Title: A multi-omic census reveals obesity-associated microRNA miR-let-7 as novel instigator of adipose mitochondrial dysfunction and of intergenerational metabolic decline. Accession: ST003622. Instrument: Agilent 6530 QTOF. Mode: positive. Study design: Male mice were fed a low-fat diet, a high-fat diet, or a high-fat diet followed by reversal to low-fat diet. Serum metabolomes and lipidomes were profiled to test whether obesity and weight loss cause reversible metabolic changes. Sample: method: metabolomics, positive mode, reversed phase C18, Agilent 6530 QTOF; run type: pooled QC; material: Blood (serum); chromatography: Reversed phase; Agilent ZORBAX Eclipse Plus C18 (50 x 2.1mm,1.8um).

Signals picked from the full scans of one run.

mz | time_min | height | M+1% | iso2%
301.158 | 7.73 | 5.3e2 | - | -
681.488 | 7.77 | 1.5e3 | - | -
522.598 | 7.77 | 1.5e3 | - | -
242.926 | 7.77 | 1.4e3 | - | -
328.380 | 7.77 | 1.2e3 | - | -
706.486 | 7.77 | 1.1e3 | - | -
683.972 | 7.77 | 1.1e3 | - | -
694.139 | 7.77 | 9.8e2 | - | -
105.042 | 7.77 | 7.1e2 | - | -
413.286 | 7.81 | 1.2e3 | - | -
389.249 | 7.81 | 1.0e3 | - | -
270.316 | 7.81 | 8.9e2 | - | -
662.458 | 7.81 | 8.2e2 | - | -
992.744 | 7.81 | 7.7e2 | - | -
556.858 | 7.81 | 7.6e2 | - | -
634.873 | 7.81 | 7.1e2 | - | -
732.549 | 7.85 | 1.3e3 | - | -
737.509 | 7.85 | 1.3e3 | - | -
998.692 | 7.85 | 8.7e2 | - | -
143.126 | 7.85 | 7.4e2 | - | -
943.681 | 7.85 | 5.9e2 | - | -
435.339 | 7.89 | 1.7e3 | - | -
102.209 | 7.89 | 1.4e3 | - | -
144.034 | 7.89 | 1.3e3 | - | -
498.902 | 7.89 | 1.3e3 | - | -
434.202 | 7.89 | 1.2e3 | - | -
649.454 | 7.89 | 1.2e3 | - | -
566.889 | 7.89 | 1.1e3 | - | -
446.886 | 7.89 | 6.8e2 | - | -
878.483 | 7.93 | 1.4e3 | - | -
621.400 | 7.93 | 1.2e3 | - | -
688.512 | 7.93 | 1.1e3 | - | -
922.516 | 7.93 | 1.1e3 | - | -
683.423 | 7.93 | 9.9e2 | - | -
460.278 | 7.93 | 7.6e2 | - | -
353.161 | 7.93 | 7.2e2 | - | -
790.430 | 7.97 | 1.6e3 | - | -
279.155 | 7.97 | 1.3e3 | - | -
836.452 | 7.97 | 1.3e3 | - | -
99.969 | 7.97 | 1.1e3 | - | -
418.302 | 7.97 | 1.0e3 | - | -
999.693 | 7.97 | 9.9e2 | - | -
760.583 | 7.97 | 8.2e2 | - | -
577.370 | 7.97 | 8.1e2 | - | -
639.945 | 7.97 | 7.5e2 | - | -
985.720 | 7.97 | 7.2e2 | - | -
332.207 | 8.01 | 1.4e3 | - | -
664.452 | 8.01 | 1.3e3 | - | -
586.395 | 8.01 | 1.2e3 | - | -
748.415 | 8.01 | 1.2e3 | - | -
256.173 | 8.01 | 1.1e3 | - | -
498.358 | 8.01 | 1.0e3 | - | -
309.226 | 8.01 | 1.0e3 | - | -
978.753 | 8.01 | 7.8e2 | - | -
746.548 | 8.01 | 7.6e2 | - | -
579.258 | 8.01 | 6.6e2 | - | -
487.172 | 8.05 | 1.5e3 | - | -
239.149 | 8.05 | 1.4e3 | - | -
570.443 | 8.05 | 1.4e3 | - | -
526.424 | 8.05 | 1.4e3 | - | -
327.189 | 8.05 | 1.1e3 | - | -
370.249 | 8.05 | 1.0e3 | - | -
383.208 | 8.09 | 1.6e3 | - | -
685.434 | 8.09 | 1.4e3 | - | -
621.407 | 8.09 | 7.2e2 | - | -
389.236 | 8.09 | 6.5e2 | - | -
927.728 | 8.13 | 1.0e3 | - | -
577.273 | 8.13 | 7.0e2 | - | -
970.733 | 8.13 | 7.0e2 | - | -
941.703 | 8.17 | 1.6e3 | - | -
583.878 | 8.17 | 1.5e3 | - | -
984.718 | 8.17 | 1.5e3 | - | -
309.134 | 8.17 | 1.3e3 | - | -
173.080 | 8.17 | 1.2e3 | - | -
486.194 | 8.17 | 1.1e3 | - | -
213.110 | 8.17 | 9.8e2 | - | -
772.497 | 8.17 | 8.1e2 | - | -
684.431 | 8.17 | 6.3e2 | - | -
311.932 | 8.20 | 1.6e3 | - | -
105.042 | 8.20 | 1.5e3 | - | -
639.404 | 8.20 | 1.4e3 | - | -
815.517 | 8.20 | 1.1e3 | 62 | -
874.633 | 8.20 | 9.7e2 | - | -
381.186 | 8.20 | 9.1e2 | - | -
545.387 | 8.20 | 6.7e2 | - | -
507.331 | 8.20 | 6.7e2 | - | -
694.832 | 8.24 | 1.6e3 | - | -
106.086 | 8.32 | 1.6e3 | - | -
174.938 | 8.32 | 1.2e3 | - | -
118.121 | 8.36 | 1.7e3 | - | -
380.337 | 8.36 | 1.2e3 | - | -
315.173 | 8.36 | 8.8e2 | - | -
251.183 | 8.36 | 8.2e2 | - | -
992.748 | 8.40 | 1.5e3 | - | -
758.223 | 8.40 | 1.2e3 | - | -
684.200 | 8.40 | 9.5e2 | - | -
556.434 | 8.40 | 9.3e2 | - | -
132.101 | 8.40 | 9.2e2 | - | -
759.222 | 8.40 | 9.2e2 | 72 | -
685.205 | 8.40 | 8.3e2 | - | -
505.387 | 8.44 | 1.4e3 | - | -
355.277 | 8.44 | 1.2e3 | - | -
418.300 | 8.48 | 1.5e3 | - | -
922.783 | 8.48 | 1.3e3 | 72 | -
102.078 | 8.48 | 1.0e3 | - | -
698.517 | 8.48 | 9.5e2 | - | -
398.230 | 8.48 | 9.1e2 | - | -
179.125 | 8.48 | 9.0e2 | - | -
1027.644 | 8.48 | 6.3e2 | - | -
610.189 | 8.48 | 6.2e2 | - | -
923.524 | 8.48 | 4.9e2 | - | -
450.322 | 8.52 | 1.6e3 | - | -
810.557 | 8.52 | 1.5e3 | - | -
399.215 | 8.52 | 1.4e3 | - | -
80.947 | 8.52 | 1.1e3 | - | -
289.173 | 8.52 | 1.1e3 | - | -
474.943 | 8.52 | 9.9e2 | - | -
603.917 | 8.52 | 9.9e2 | - | -
811.574 | 8.52 | 9.5e2 | - | -
719.459 | 8.52 | 9.1e2 | - | -
948.722 | 8.52 | 8.1e2 | - | -
353.338 | 8.52 | 7.1e2 | - | -
610.915 | 8.52 | 6.9e2 | - | -
393.297 | 8.56 | 1.7e3 | - | -
167.034 | 8.56 | 1.3e3 | - | -
102.208 | 8.56 | 1.2e3 | - | -
171.070 | 8.56 | 1.1e3 | - | -
602.434 | 8.56 | 9.6e2 | - | -
704.469 | 8.56 | 9.4e2 | - | -
678.909 | 8.56 | 6.9e2 | - | -
1015.691 | 8.56 | 6.5e2 | - | -
806.472 | 8.56 | 5.4e2 | - | -
861.626 | 8.60 | 1.5e3 | - | -
560.381 | 8.60 | 1.3e3 | - | -
327.195 | 8.60 | 1.2e3 | - | -
904.689 | 8.60 | 1.2e3 | - | -
452.204 | 8.60 | 1.1e3 | - | -
969.733 | 8.60 | 1.0e3 | - | -
500.376 | 8.60 | 8.1e2 | - | -
626.653 | 8.60 | 7.8e2 | - | -
990.769 | 8.60 | 7.6e2 | - | -
875.598 | 8.60 | 6.2e2 | - | -
727.467 | 8.60 | 6.0e2 | - | -
473.279 | 8.64 | 1.7e3 | - | -
143.960 | 8.64 | 1.2e3 | - | -
116.107 | 8.64 | 1.1e3 | - | -
811.559 | 8.64 | 1.0e3 | - | -
546.403 | 8.64 | 7.7e2 | - | -
1006.736 | 8.64 | 7.1e2 | - | -
178.124 | 8.68 | 1.6e3 | - | -
309.133 | 8.68 | 1.3e3 | - | -
487.177 | 8.68 | 1.3e3 | - | -
332.211 | 8.68 | 1.1e3 | - | -
916.412 | 8.68 | 9.4e2 | 81 | -
526.423 | 8.68 | 8.7e2 | - | -
141.127 | 8.68 | 8.3e2 | - | -
516.368 | 8.68 | 8.1e2 | - | -
260.166 | 8.68 | 6.3e2 | - | -
141.162 | 8.68 | 6.3e2 | - | -
491.373 | 8.72 | 1.2e3 | 63 | -
102.084 | 8.72 | 1.2e3 | - | -
256.178 | 8.72 | 1.0e3 | - | -
927.721 | 8.72 | 9.4e2 | - | -
115.085 | 8.72 | 7.5e2 | - | -
600.466 | 8.72 | 6.7e2 | - | -
936.759 | 8.72 | 5.0e2 | - | -
361.223 | 8.76 | 1.5e3 | - | -
329.195 | 8.76 | 1.3e3 | - | -
634.454 | 8.76 | 1.3e3 | 59 | -
874.625 | 8.76 | 1.1e3 | - | -
341.270 | 8.76 | 8.6e2 | - | -
502.172 | 8.76 | 7.7e2 | - | -
497.426 | 8.76 | 6.6e2 | - | -
965.752 | 8.76 | 6.5e2 | - | -
403.227 | 8.76 | 6.0e2 | - | -
243.131 | 8.79 | 1.2e3 | - | -
920.687 | 8.79 | 1.2e3 | 79 | -
486.200 | 8.79 | 1.1e3 | - | -
251.187 | 8.79 | 9.9e2 | - | -
279.159 | 8.79 | 8.6e2 | - | -
131.960 | 8.79 | 7.6e2 | - | -
862.608 | 8.79 | 7.2e2 | - | -
493.849 | 8.79 | 7.2e2 | - | -
179.128 | 8.79 | 6.6e2 | - | -
1011.676 | 8.80 | 1.5e3 | - | -
434.197 | 8.80 | 1.4e3 | - | -
876.654 | 8.80 | 1.4e3 | - | -
514.878 | 8.80 | 1.2e3 | - | -
599.631 | 8.80 | 1.2e3 | - | -
104.959 | 8.80 | 9.9e2 | - | -
816.636 | 8.80 | 8.9e2 | - | -
545.397 | 8.80 | 8.2e2 | - | -
854.585 | 8.80 | 7.8e2 | - | -
1001.713 | 8.80 | 6.9e2 | - | -
543.387 | 8.80 | 6.4e2 | - | -
598.832 | 8.80 | 4.9e2 | - | -
406.302 | 8.81 | 1.5e3 | - | -
413.306 | 8.81 | 1.5e3 | - | -
371.313 | 8.81 | 1.2e3 | - | -
969.739 | 8.81 | 1.1e3 | - | -
